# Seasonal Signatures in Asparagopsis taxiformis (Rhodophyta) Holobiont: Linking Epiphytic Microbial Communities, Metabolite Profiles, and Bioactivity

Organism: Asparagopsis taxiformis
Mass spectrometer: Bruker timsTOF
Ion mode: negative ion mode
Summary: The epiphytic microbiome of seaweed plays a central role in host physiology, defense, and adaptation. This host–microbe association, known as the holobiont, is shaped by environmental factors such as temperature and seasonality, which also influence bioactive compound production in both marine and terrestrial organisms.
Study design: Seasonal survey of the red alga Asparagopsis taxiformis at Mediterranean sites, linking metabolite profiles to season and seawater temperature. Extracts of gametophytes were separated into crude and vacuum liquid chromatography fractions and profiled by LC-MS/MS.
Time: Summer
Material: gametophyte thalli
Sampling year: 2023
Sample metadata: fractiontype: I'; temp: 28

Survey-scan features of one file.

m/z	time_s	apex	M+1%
321.2111	463	5.1e3	-
368.3176	465	3.0e3	-
623.4179	466	1.0e4	43
831.2500	466	2.6e3	-
299.2023	467	7.8e3	-
306.1887	467	6.2e3	-
299.2599	469	5.3e3	-
263.1658	469	2.8e3	-
233.1551	473	4.9e3	-
239.2023	474	9.1e3	-
887.4829	477	3.2e3	52
255.2335	479	3.9e4	19
301.2181	479	7.0e3	-
227.2021	481	9.4e4	16
277.2181	486	3.9e3	-
551.3448	487	5.5e3	-
491.3236	488	7.0e3	33
250.1450	488	3.5e3	-
327.2911	491	3.2e3	-
666.0610	492	6.1e3	59
205.1601	497	1.8e5	15
471.3483	497	2.7e3	-
823.5367	499	4.1e3	57
439.3223	499	2.8e3	-
883.5577	500	8.1e3	60
253.2178	501	1.4e5	17
396.3491	504	2.6e3	-
281.2494	507	1.1e4	24
271.2286	507	1.1e4	23
303.2337	508	6.5e3	-
871.4884	508	3.7e3	50
241.2177	510	1.0e5	17
279.2335	514	8.7e4	19
353.3065	514	2.0e4	24
545.3885	517	3.1e3	-
427.3795	519	5.4e3	31
484.3064	520	6.9e3	-
301.2177	520	3.0e3	-
477.3047	521	4.5e3	-
477.3626	521	3.6e3	-
465.3055	522	5.8e3	-
855.4941	523	9.6e3	-
833.5427	524	2.6e3	-
305.1980	525	4.1e4	24
429.2480	525	3.2e3	-
781.4680	525	2.7e3	-
352.3230	527	2.1e4	-
412.3442	527	1.2e4	-
334.3122	527	5.7e3	-
398.3285	527	3.5e3	-
351.2913	528	7.7e3	35
534.3034	528	5.4e3	-
709.4218	528	3.6e3	-
267.2334	529	2.8e4	19
479.3200	530	9.1e3	-
350.3071	530	3.6e3	-
428.3388	532	2.6e3	-
783.4826	533	2.7e3	63
785.4526	535	1.1e4	45
491.3208	535	5.7e3	-
590.4469	538	1.1e4	33
549.3835	538	4.8e3	-
983.4057	538	2.6e3	-
255.2335	539	1.2e6	16
585.5291	539	1.6e4	45
667.4106	539	9.3e3	41
323.2215	539	5.0e3	-
331.2884	539	4.2e3	-
295.2266	539	3.1e3	-
561.4392	539	2.8e3	-
729.6265	539	2.7e3	-
856.4973	540	5.0e3	67
467.2324	540	3.9e3	-
493.3368	540	3.9e3	-
761.4523	541	3.2e3	-
576.4315	541	2.9e3	-
461.3639	543	4.2e3	-
355.3225	544	7.7e4	23
329.2888	544	6.6e4	27
811.4680	544	5.8e3	45
588.4312	545	9.4e3	37
672.2939	545	4.2e3	42
408.2683	547	2.4e4	-
284.2601	547	8.3e3	23
589.3383	547	2.6e3	-
443.2427	548	3.3e4	31
690.2844	548	2.1e4	31
303.2340	548	7.8e3	-
651.4482	548	7.0e3	52
658.2786	548	6.4e3	37
637.4326	548	4.0e3	-
467.2872	550	2.1e4	-
604.4630	550	1.4e4	44
787.4677	550	1.4e4	54
600.4309	550	1.3e4	39
563.3993	550	7.6e3	32
281.2493	551	4.0e5	19
611.5453	551	6.4e3	-
869.5101	551	5.6e3	52
737.4525	553	1.7e5	39
295.2650	554	1.5e4	19
590.4469	554	7.8e3	-
676.2714	554	7.2e3	25
461.3641	554	5.9e3	-
607.4266	554	4.8e3	-
469.2873	554	2.7e3	-
616.4627	554	2.7e3	-
763.4673	556	5.8e4	47
695.3129	556	1.8e4	-
813.4831	558	9.1e3	44
511.3607	558	8.1e3	-
407.2660	560	7.9e4	-
409.2656	560	8.4e3	26
843.3936	560	7.2e3	40
468.2896	560	6.9e3	-
574.4511	560	6.6e3	-
516.2889	560	5.8e3	35
602.4467	560	5.6e3	-
476.2763	560	2.8e3	-
496.2827	560	2.6e3	-
700.3250	561	4.1e4	31
789.4836	561	1.6e4	51
454.2737	561	7.3e3	-
680.3189	561	6.0e3	42
589.4152	561	5.2e3	-
751.4676	563	1.4e4	-
577.4152	563	1.1e4	39
665.4407	563	8.9e3	38
997.4221	563	6.6e3	54
640.3033	563	4.0e3	-
839.4988	565	3.6e5	49
686.3094	565	9.8e4	32
666.3033	565	5.7e3	26
668.3184	565	3.1e3	-
455.2718	566	2.7e3	-
269.2492	568	7.4e4	19
453.2715	568	2.2e4	-
691.4563	570	1.6e4	39
1001.3712	570	1.2e4	51
815.4994	570	8.7e3	-
307.2653	570	3.1e3	-
865.5683	570	2.6e3	58
591.4308	572	4.8e4	35
765.4834	575	2.0e6	42
242.1767	575	2.1e4	-
282.2811	575	2.7e3	-
658.2782	576	3.2e4	30
439.4163	576	3.9e3	-
559.4372	576	2.8e3	-
791.4990	578	8.5e4	42
841.5142	578	7.6e4	48
672.2942	578	1.0e4	30
575.4358	578	8.3e3	-
157.1236	580	1.4e4	-
600.4674	580	4.8e3	-
720.2955	580	3.6e3	-
243.1798	580	2.8e3	-
561.4202	582	1.3e4	-
817.5141	582	7.0e3	-
605.4787	582	2.6e3	-
295.2649	584	1.1e5	22
605.4461	584	1.2e4	39
779.4984	586	3.0e4	43
867.5304	586	5.6e3	-
134.8949	586	3.3e3	-
616.4630	587	8.3e3	-
743.4875	587	4.4e3	-
815.5894	587	2.6e3	-
369.3016	589	4.3e3	-
575.4359	591	3.5e4	35
339.3275	594	1.8e5	23
693.4718	594	3.9e4	38
669.6225	594	3.6e3	-
658.2785	596	4.9e4	29
672.2941	596	1.7e4	30
488.2581	596	3.6e3	-
612.2729	596	3.0e3	-
283.2648	598	4.3e5	19
793.5147	598	4.2e5	44
686.3095	598	3.0e5	30
700.3251	598	9.3e4	32
640.3041	598	1.4e4	33
613.5605	598	9.2e3	-
391.0218	598	7.8e3	-
476.2763	598	7.0e3	33
496.2830	598	6.5e3	32
680.3186	598	3.9e3	-
769.5021	600	1.9e4	56
819.5300	600	1.9e4	51
516.2890	600	1.7e4	27
556.3017	600	5.2e3	30
741.5169	600	4.8e3	-
332.2972	600	4.4e3	-
666.3038	600	4.3e3	35
405.0377	600	4.2e3	-
999.6269	600	3.4e3	55
365.3429	602	1.5e4	26
383.3538	602	1.0e4	-
676.2795	602	7.1e3	29
985.6104	602	2.9e3	-
